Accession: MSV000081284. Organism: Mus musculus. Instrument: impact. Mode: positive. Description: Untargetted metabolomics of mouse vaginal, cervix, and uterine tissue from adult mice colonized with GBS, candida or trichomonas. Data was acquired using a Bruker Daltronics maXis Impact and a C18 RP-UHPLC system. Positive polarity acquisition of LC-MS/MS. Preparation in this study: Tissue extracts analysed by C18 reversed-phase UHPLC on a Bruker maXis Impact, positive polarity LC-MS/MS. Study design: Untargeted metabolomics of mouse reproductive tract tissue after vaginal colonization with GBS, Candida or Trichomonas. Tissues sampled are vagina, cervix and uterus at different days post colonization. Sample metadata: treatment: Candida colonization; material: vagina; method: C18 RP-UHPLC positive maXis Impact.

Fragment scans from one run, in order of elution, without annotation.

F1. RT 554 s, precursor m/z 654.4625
654.4635 [1.000]
157.1263 [0.010]
633.4423 [0.008]
651.4215 [0.007]
635.1008 [0.005]

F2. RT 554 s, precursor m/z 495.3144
495.3150 [1.000]
493.3440 [0.012]
90.9797 [0.008]
184.0801 [0.008]
158.9690 [0.008]
493.6798 [0.007]

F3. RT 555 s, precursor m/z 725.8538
725.8555 [1.000]
722.5045 [0.156]
722.8344 [0.092]
146.9857 [0.085]
540.4900 [0.078]
664.4857 [0.066]
724.1359 [0.063]
722.1649 [0.062]
691.4791 [0.060]
723.5627 [0.056]
691.9869 [0.052]
723.1685 [0.050]
117.0945 [0.048]
677.4675 [0.048]
723.4742 [0.043]
175.1380 [0.036]
722.2543 [0.032]
665.4929 [0.031]
723.7975 [0.031]
669.4686 [0.031]
692.4843 [0.030]
389.2599 [0.029]

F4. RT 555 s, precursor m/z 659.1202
655.4667 [1.000]
655.9683 [0.854]
659.1179 [0.823]
656.4701 [0.279]
656.9670 [0.088]
654.9648 [0.079]
635.1068 [0.052]
634.7746 [0.052]

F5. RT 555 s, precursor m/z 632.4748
632.4750 [1.000]
629.4543 [0.042]
629.7888 [0.039]
630.1229 [0.027]
630.4562 [0.012]
611.4475 [0.009]
611.9518 [0.008]
157.1328 [0.007]

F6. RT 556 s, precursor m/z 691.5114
691.5115 [1.000]
688.4972 [0.041]
654.4886 [0.033]
654.9918 [0.028]
688.1638 [0.025]
688.8296 [0.023]
689.5475 [0.021]
101.0666 [0.021]
689.1690 [0.016]
655.4921 [0.010]
687.9724 [0.006]

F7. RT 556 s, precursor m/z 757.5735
757.5736 [1.000]
184.0856 [0.331]
146.9912 [0.056]
754.5887 [0.055]
695.5103 [0.033]
571.5113 [0.030]
755.5888 [0.026]
549.5284 [0.021]
754.5266 [0.015]
572.5118 [0.015]
185.0890 [0.015]
754.1858 [0.015]
696.5135 [0.015]
753.8525 [0.015]

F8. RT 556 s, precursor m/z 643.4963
157.1328 [1.000]
640.4558 [0.763]
640.1279 [0.373]
640.9637 [0.365]
99.0874 [0.312]
620.1208 [0.248]
641.4653 [0.244]
620.4550 [0.238]
215.1784 [0.190]
371.2663 [0.190]
620.7964 [0.189]
639.8011 [0.179]
640.7634 [0.169]
295.2049 [0.161]
641.1025 [0.155]
353.2549 [0.151]
158.1354 [0.150]
429.3112 [0.147]
117.0992 [0.143]
640.6927 [0.134]
469.3455 [0.132]
115.0843 [0.118]

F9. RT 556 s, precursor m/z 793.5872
793.5878 [1.000]
184.0856 [0.268]
757.5749 [0.126]
758.0760 [0.105]
790.5798 [0.095]
790.9133 [0.078]
791.5844 [0.071]
790.2513 [0.057]
758.5768 [0.054]
791.2476 [0.052]
651.5821 [0.049]
735.5090 [0.032]
605.5894 [0.025]
611.5080 [0.024]
652.5856 [0.024]
791.9078 [0.020]
146.9909 [0.020]
780.6085 [0.018]
790.7925 [0.018]
157.1326 [0.016]
759.0781 [0.016]
736.5171 [0.016]

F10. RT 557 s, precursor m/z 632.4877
632.4882 [1.000]
629.4659 [0.017]
629.8021 [0.015]
630.1356 [0.010]
611.4624 [0.010]
611.9644 [0.007]
157.1360 [0.006]

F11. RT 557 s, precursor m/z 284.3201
284.3204 [1.000]
84.0889 [0.124]
266.3078 [0.122]
70.0731 [0.063]
83.0940 [0.055]
97.1094 [0.041]
267.3132 [0.034]

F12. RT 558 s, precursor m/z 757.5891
757.5892 [1.000]
184.0895 [0.214]
146.9938 [0.021]
754.6052 [0.020]
695.5244 [0.014]
571.5219 [0.013]
755.6069 [0.011]
185.0927 [0.009]

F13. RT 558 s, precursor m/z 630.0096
611.4636 [1.000]
626.9888 [0.664]
157.1360 [0.648]
611.9647 [0.634]
626.4880 [0.545]
627.4903 [0.305]
612.4671 [0.234]
99.0895 [0.144]
215.1821 [0.128]
115.0856 [0.126]
429.3211 [0.111]
371.2734 [0.099]
627.9925 [0.089]

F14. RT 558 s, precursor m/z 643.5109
640.4751 [1.000]
157.1364 [0.689]
640.9785 [0.663]
641.4786 [0.468]
641.9810 [0.190]
640.1417 [0.177]
99.0885 [0.167]
429.3221 [0.163]
620.1338 [0.148]
371.2751 [0.147]
620.4704 [0.146]
640.7804 [0.122]
353.2648 [0.122]
620.8072 [0.106]
639.8130 [0.100]
641.1131 [0.098]
158.1387 [0.095]
215.1847 [0.091]
117.1007 [0.088]
115.0859 [0.079]
487.3640 [0.076]
411.3056 [0.074]

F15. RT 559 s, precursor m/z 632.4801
632.4802 [1.000]
611.4551 [0.011]
611.9568 [0.008]
629.7924 [0.008]
629.4579 [0.007]
157.1339 [0.006]

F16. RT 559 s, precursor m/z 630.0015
611.4559 [1.000]
611.9559 [0.606]
157.1339 [0.520]
626.9821 [0.376]
626.4807 [0.328]
612.4582 [0.198]
627.4830 [0.149]
215.1803 [0.132]
99.0880 [0.130]
429.3161 [0.109]
115.0838 [0.094]
371.2685 [0.083]

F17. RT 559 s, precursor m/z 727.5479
727.5480 [1.000]
725.8914 [0.711]
725.5554 [0.575]
184.0873 [0.144]
724.5049 [0.032]

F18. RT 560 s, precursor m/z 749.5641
749.5645 [1.000]
747.3107 [0.109]
747.5598 [0.108]
117.1000 [0.095]
175.1465 [0.078]
747.8160 [0.072]
747.0587 [0.066]
184.0875 [0.052]
725.8897 [0.042]
233.1918 [0.040]
748.0629 [0.036]
725.5559 [0.033]
389.2818 [0.029]
726.2276 [0.025]
505.3748 [0.024]
186.1374 [0.024]
746.5245 [0.023]
447.3293 [0.022]
746.8868 [0.021]
157.1322 [0.021]
747.2176 [0.021]
146.9925 [0.020]

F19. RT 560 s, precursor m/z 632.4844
632.4847 [1.000]
611.4587 [0.012]
611.9620 [0.008]

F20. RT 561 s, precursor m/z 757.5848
757.5851 [1.000]
184.0885 [0.180]
185.0918 [0.009]
754.5989 [0.009]
146.9940 [0.007]

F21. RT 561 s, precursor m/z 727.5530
727.5537 [1.000]
725.8959 [0.621]
725.5605 [0.497]
184.0885 [0.116]
724.5067 [0.033]

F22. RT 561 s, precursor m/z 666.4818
632.4849 [1.000]
632.9865 [0.773]
633.4879 [0.314]
633.9900 [0.076]
663.4880 [0.045]

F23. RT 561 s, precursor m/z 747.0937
117.1006 [1.000]
175.1476 [0.717]
184.0877 [0.696]
743.5652 [0.617]
744.5679 [0.447]
725.8956 [0.443]
233.1938 [0.431]
725.5604 [0.416]
389.2829 [0.384]
744.2358 [0.368]
621.4703 [0.339]
505.3772 [0.338]
744.0649 [0.329]
447.3301 [0.304]
313.2255 [0.300]
744.9092 [0.298]
563.4252 [0.275]
157.1352 [0.268]
726.2308 [0.263]
115.0851 [0.230]
679.5124 [0.210]
186.1402 [0.202]

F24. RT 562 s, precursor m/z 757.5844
757.5844 [1.000]
184.0881 [0.187]
185.0913 [0.010]

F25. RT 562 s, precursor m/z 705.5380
705.5375 [1.000]
184.0884 [0.201]
703.8190 [0.026]
703.4869 [0.025]
185.0914 [0.019]
703.1890 [0.018]
157.1351 [0.015]
683.5122 [0.014]
683.8438 [0.014]
702.8594 [0.012]
702.4829 [0.012]
684.1807 [0.010]
684.5095 [0.010]

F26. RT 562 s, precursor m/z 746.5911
743.0620 [1.000]
743.5589 [0.818]
117.1006 [0.778]
175.1467 [0.621]
184.0890 [0.614]
233.1928 [0.486]
744.5706 [0.483]
725.5587 [0.428]
447.3309 [0.420]
389.2843 [0.358]
725.8945 [0.327]
744.9027 [0.320]
505.3760 [0.318]
563.4236 [0.295]
744.2345 [0.288]
744.0657 [0.267]
726.2259 [0.261]
621.4724 [0.233]
115.0843 [0.229]
679.5168 [0.204]
186.1388 [0.193]
726.8795 [0.192]

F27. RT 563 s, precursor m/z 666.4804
632.4832 [1.000]
632.9858 [0.759]
633.4863 [0.338]
663.4916 [0.101]
633.9866 [0.100]
663.8252 [0.073]
664.1576 [0.056]
664.4950 [0.041]

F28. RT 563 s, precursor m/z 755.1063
184.0880 [1.000]
146.9935 [0.056]
185.0909 [0.043]

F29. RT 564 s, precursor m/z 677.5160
677.5160 [1.000]
674.4919 [0.041]
674.7930 [0.028]
675.1278 [0.028]
674.1577 [0.025]
654.4807 [0.022]
675.4724 [0.022]
674.2545 [0.020]
654.1518 [0.018]
673.8298 [0.016]
184.0871 [0.016]
674.0001 [0.012]
632.4810 [0.012]
675.8082 [0.011]
654.8185 [0.010]
131.1167 [0.008]
675.0164 [0.008]
157.1335 [0.008]
655.1591 [0.007]
632.9778 [0.007]
661.6929 [0.006]
675.0554 [0.006]

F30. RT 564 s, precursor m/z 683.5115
683.5154 [1.000]
680.4705 [0.017]
681.4999 [0.016]
157.1341 [0.012]
658.8217 [0.009]
680.7145 [0.008]
663.8148 [0.008]
663.4933 [0.008]
661.5001 [0.007]
682.0047 [0.007]
659.4860 [0.007]
659.1534 [0.006]
661.8314 [0.006]
681.7120 [0.006]
99.0876 [0.005]

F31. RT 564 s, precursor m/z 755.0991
184.0867 [1.000]
752.5161 [0.058]
146.9929 [0.057]
752.8523 [0.054]
695.5154 [0.042]

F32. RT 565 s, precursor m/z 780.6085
184.0866 [1.000]
780.6108 [0.332]
146.9922 [0.239]
721.5318 [0.190]
597.5302 [0.187]
722.5371 [0.097]
575.5468 [0.091]
598.5338 [0.078]
778.5812 [0.072]
779.0862 [0.067]
185.0896 [0.047]
776.9071 [0.045]

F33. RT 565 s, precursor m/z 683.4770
683.4777 [1.000]
157.1249 [0.011]
680.4348 [0.008]
663.7859 [0.008]
663.4524 [0.008]
681.4535 [0.007]
662.4532 [0.006]

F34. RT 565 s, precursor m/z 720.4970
720.4980 [1.000]
717.8252 [0.042]
717.4866 [0.041]
718.7894 [0.032]
683.4780 [0.029]
718.1538 [0.027]
101.0616 [0.024]
683.9825 [0.021]
184.0762 [0.017]
718.4895 [0.015]
467.3167 [0.015]
438.2979 [0.014]
409.2744 [0.013]
540.4839 [0.012]
496.3394 [0.011]
664.4815 [0.011]
717.1526 [0.011]
447.3006 [0.010]
389.2567 [0.010]
175.1364 [0.009]
380.2540 [0.009]
496.8419 [0.009]

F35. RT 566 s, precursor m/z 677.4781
677.4781 [1.000]
674.4630 [0.036]
675.4277 [0.032]
674.7583 [0.029]
675.0923 [0.023]
654.4518 [0.018]
654.1121 [0.018]
674.2198 [0.018]
654.7784 [0.016]
674.1191 [0.014]
673.7906 [0.011]
131.1076 [0.010]
157.1253 [0.010]
675.7580 [0.009]
674.9657 [0.009]
184.0783 [0.007]
673.9652 [0.007]
675.9546 [0.007]
661.4072 [0.006]
73.0678 [0.006]
175.1381 [0.006]
653.4443 [0.005]

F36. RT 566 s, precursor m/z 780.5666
184.0763 [1.000]
780.5667 [0.411]
146.9842 [0.313]
597.4968 [0.253]
721.4929 [0.249]
778.5402 [0.156]
779.0408 [0.134]
575.5152 [0.121]
722.4955 [0.113]
598.5000 [0.113]
185.0803 [0.048]
576.5182 [0.047]
86.0986 [0.046]

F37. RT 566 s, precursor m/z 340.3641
340.3639 [1.000]
88.0777 [0.127]
338.3465 [0.080]

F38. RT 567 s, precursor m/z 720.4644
720.4651 [1.000]
717.4541 [0.062]
717.7900 [0.061]
718.1249 [0.045]
683.4463 [0.042]
683.9494 [0.028]
101.0569 [0.026]
718.4579 [0.022]
684.4525 [0.021]
718.7545 [0.015]
438.2775 [0.014]
467.2952 [0.013]
184.0688 [0.013]
717.1154 [0.012]
496.3187 [0.011]
447.2794 [0.011]
389.2399 [0.010]
117.0875 [0.010]
525.3354 [0.010]
409.2585 [0.009]
716.7882 [0.008]
554.3529 [0.008]

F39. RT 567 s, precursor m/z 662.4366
662.4377 [1.000]
659.0893 [0.050]
659.4149 [0.040]
660.4015 [0.036]
640.4120 [0.029]
660.9225 [0.027]
632.4158 [0.025]
660.6657 [0.025]
639.7452 [0.024]
660.0573 [0.022]
659.7230 [0.019]
640.9120 [0.018]

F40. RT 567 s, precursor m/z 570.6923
570.6922 [1.000]
567.3575 [0.019]
546.6913 [0.017]
173.1479 [0.017]
568.3642 [0.014]
551.3490 [0.012]
567.8522 [0.009]
359.2177 [0.009]

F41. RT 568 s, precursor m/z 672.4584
669.4259 [1.000]
669.0927 [0.968]
157.1179 [0.421]
669.7614 [0.396]
668.7582 [0.365]
670.0968 [0.201]
335.2096 [0.201]
648.7376 [0.190]
669.9193 [0.185]
670.4380 [0.181]
649.0726 [0.171]
654.4188 [0.158]
215.1580 [0.110]
391.2381 [0.103]
99.0781 [0.097]
371.2283 [0.096]
115.0713 [0.089]
654.0793 [0.085]
668.9280 [0.081]
670.7416 [0.078]
429.2671 [0.076]
649.4086 [0.073]

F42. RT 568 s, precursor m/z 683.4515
683.4520 [1.000]
157.1189 [0.009]
663.4290 [0.009]
663.7579 [0.007]
662.4296 [0.007]
680.4091 [0.007]

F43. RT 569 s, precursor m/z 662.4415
662.4424 [1.000]
640.4167 [0.026]

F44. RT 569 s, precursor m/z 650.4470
648.7443 [1.000]
157.1187 [0.671]
215.1597 [0.166]
429.2750 [0.162]
99.0785 [0.149]
371.2332 [0.113]
115.0727 [0.095]
487.3140 [0.092]
158.1221 [0.080]
353.2236 [0.078]
625.0747 [0.077]
624.7333 [0.071]
411.2654 [0.071]
469.3032 [0.064]
545.3538 [0.059]
295.1824 [0.059]
527.3422 [0.058]
430.2784 [0.045]
81.0302 [0.043]
313.1933 [0.043]
117.0887 [0.042]
585.3859 [0.042]

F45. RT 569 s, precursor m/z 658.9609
655.9408 [1.000]
655.4396 [0.879]
640.4147 [0.606]
157.1192 [0.570]
656.4412 [0.462]
640.9170 [0.412]
641.4172 [0.161]
656.9398 [0.159]
99.0788 [0.134]
215.1601 [0.132]
115.0728 [0.127]
657.4349 [0.103]
634.0711 [0.103]
634.7424 [0.101]
634.4040 [0.098]
429.2738 [0.094]
371.2303 [0.092]
639.4138 [0.082]

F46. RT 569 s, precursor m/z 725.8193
725.8204 [1.000]
722.4739 [0.081]
723.4294 [0.063]
722.7609 [0.063]
723.0918 [0.049]
723.7629 [0.045]
661.4385 [0.030]
724.0964 [0.027]
724.1760 [0.026]
721.9756 [0.025]
722.9752 [0.020]
540.4649 [0.019]
722.1237 [0.018]
184.0699 [0.018]
703.1224 [0.017]
661.9407 [0.016]
723.5197 [0.015]
664.4515 [0.014]
702.7883 [0.013]
146.9792 [0.013]
117.0884 [0.013]
722.2246 [0.012]

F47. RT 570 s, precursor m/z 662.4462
662.4462 [1.000]
640.4196 [0.033]
640.9214 [0.020]

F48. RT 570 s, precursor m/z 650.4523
157.1200 [1.000]
648.7496 [0.712]
429.2773 [0.244]
99.0788 [0.225]
371.2346 [0.204]
215.1607 [0.172]
115.0737 [0.132]
487.3178 [0.117]
353.2251 [0.116]
295.1839 [0.113]
158.1232 [0.098]
469.3062 [0.096]
411.2654 [0.076]
117.0888 [0.074]
647.4747 [0.069]
527.3483 [0.066]
545.3574 [0.066]
81.0310 [0.061]
177.1161 [0.059]
624.7405 [0.055]
430.2785 [0.055]
585.3899 [0.054]

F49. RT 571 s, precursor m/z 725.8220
725.8247 [1.000]
723.4352 [0.094]
723.7668 [0.066]
724.1031 [0.057]
722.4722 [0.053]
722.7721 [0.047]
723.0990 [0.046]
661.4451 [0.046]
661.9451 [0.029]
723.9374 [0.026]
721.9744 [0.026]
724.1777 [0.020]
722.9705 [0.018]
722.1331 [0.018]
184.0707 [0.018]
664.4612 [0.016]
702.7909 [0.016]
662.4449 [0.015]
703.4539 [0.015]
723.6915 [0.013]
723.5225 [0.012]
157.1203 [0.012]

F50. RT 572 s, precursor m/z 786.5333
786.5332 [1.000]
184.0708 [0.104]
783.7664 [0.014]
784.0167 [0.012]
783.5168 [0.011]
185.0735 [0.009]
117.0894 [0.008]
784.2709 [0.008]
784.5735 [0.007]
784.5198 [0.007]
761.1699 [0.006]
175.1305 [0.005]

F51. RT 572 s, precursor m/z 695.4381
661.4454 [1.000]
661.9467 [0.778]
662.4479 [0.361]
662.9505 [0.105]
693.4501 [0.077]
693.1187 [0.076]
692.7868 [0.070]

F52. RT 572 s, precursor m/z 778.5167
778.5189 [1.000]
184.0710 [0.383]
146.9799 [0.320]
721.4711 [0.294]
597.4796 [0.284]
575.4960 [0.122]
722.4747 [0.110]
775.8416 [0.100]
175.1310 [0.094]
775.5074 [0.092]
598.4843 [0.088]
117.0897 [0.083]
776.1749 [0.073]
776.5074 [0.056]
576.5005 [0.049]
86.0961 [0.044]
774.8542 [0.037]
233.1715 [0.036]
447.2872 [0.032]
775.1987 [0.030]
157.1198 [0.030]
776.8217 [0.029]

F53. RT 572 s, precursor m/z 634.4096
634.4112 [1.000]
632.4251 [0.731]
610.4042 [0.058]
610.0701 [0.058]
631.4442 [0.037]
632.6316 [0.034]

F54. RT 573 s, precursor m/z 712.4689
712.4704 [1.000]
710.4697 [0.220]
710.7220 [0.202]
709.4313 [0.138]
709.0929 [0.093]
688.1182 [0.056]
688.4511 [0.052]
709.7624 [0.050]
708.7656 [0.039]
710.1609 [0.037]
709.6712 [0.034]
709.1646 [0.033]
117.0895 [0.032]
683.4584 [0.029]
688.7860 [0.029]
710.8138 [0.026]
661.4425 [0.025]
709.9327 [0.025]
108.0851 [0.022]
175.1287 [0.022]
447.2873 [0.018]
101.0582 [0.016]

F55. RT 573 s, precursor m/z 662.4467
662.4468 [1.000]
640.4199 [0.034]
640.9212 [0.023]
660.4355 [0.021]
660.9382 [0.020]

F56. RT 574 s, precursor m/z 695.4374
661.4448 [1.000]
661.9456 [0.797]
662.4469 [0.369]
662.9487 [0.109]
692.7818 [0.064]
693.1172 [0.063]
693.4454 [0.056]

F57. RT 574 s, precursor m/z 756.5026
184.0706 [1.000]
756.5042 [0.517]
185.0735 [0.049]

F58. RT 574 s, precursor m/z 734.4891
734.4912 [1.000]
184.0706 [0.218]
732.4783 [0.077]
732.1424 [0.073]
732.8086 [0.039]
731.4777 [0.032]
731.8158 [0.031]
712.4658 [0.023]
732.5366 [0.023]
712.1320 [0.018]
712.8029 [0.014]
185.0743 [0.014]
731.9447 [0.011]
157.1204 [0.011]
731.6906 [0.010]
101.0579 [0.009]
713.4646 [0.009]

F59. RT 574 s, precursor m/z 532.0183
532.0179 [1.000]
530.3434 [0.017]
530.0280 [0.016]

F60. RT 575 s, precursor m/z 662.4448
662.4449 [1.000]
640.4196 [0.035]
660.4340 [0.029]
660.9352 [0.025]
640.9200 [0.022]

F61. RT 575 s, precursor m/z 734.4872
734.4893 [1.000]
184.0699 [0.177]
732.1437 [0.068]
732.4760 [0.067]
731.8108 [0.055]
731.4798 [0.048]
732.8082 [0.035]
712.4637 [0.021]
732.5400 [0.019]
157.1196 [0.014]
731.6935 [0.013]
712.1300 [0.012]
731.9368 [0.010]
712.7990 [0.010]
185.0750 [0.009]
101.0571 [0.009]

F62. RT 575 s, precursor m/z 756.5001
184.0701 [1.000]
756.5015 [0.422]
185.0732 [0.054]

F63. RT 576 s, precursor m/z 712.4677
712.4727 [1.000]
710.7172 [0.097]
710.4676 [0.074]
709.4240 [0.053]
709.0894 [0.039]
688.4477 [0.029]
709.7656 [0.024]
688.1124 [0.021]
708.7560 [0.020]
688.7857 [0.020]
709.6707 [0.019]
157.1196 [0.018]
710.8051 [0.015]
710.1594 [0.015]
709.9222 [0.014]
710.8737 [0.011]
117.0890 [0.009]
709.1728 [0.008]
687.4437 [0.008]
175.1301 [0.007]
689.1240 [0.007]
710.6089 [0.007]
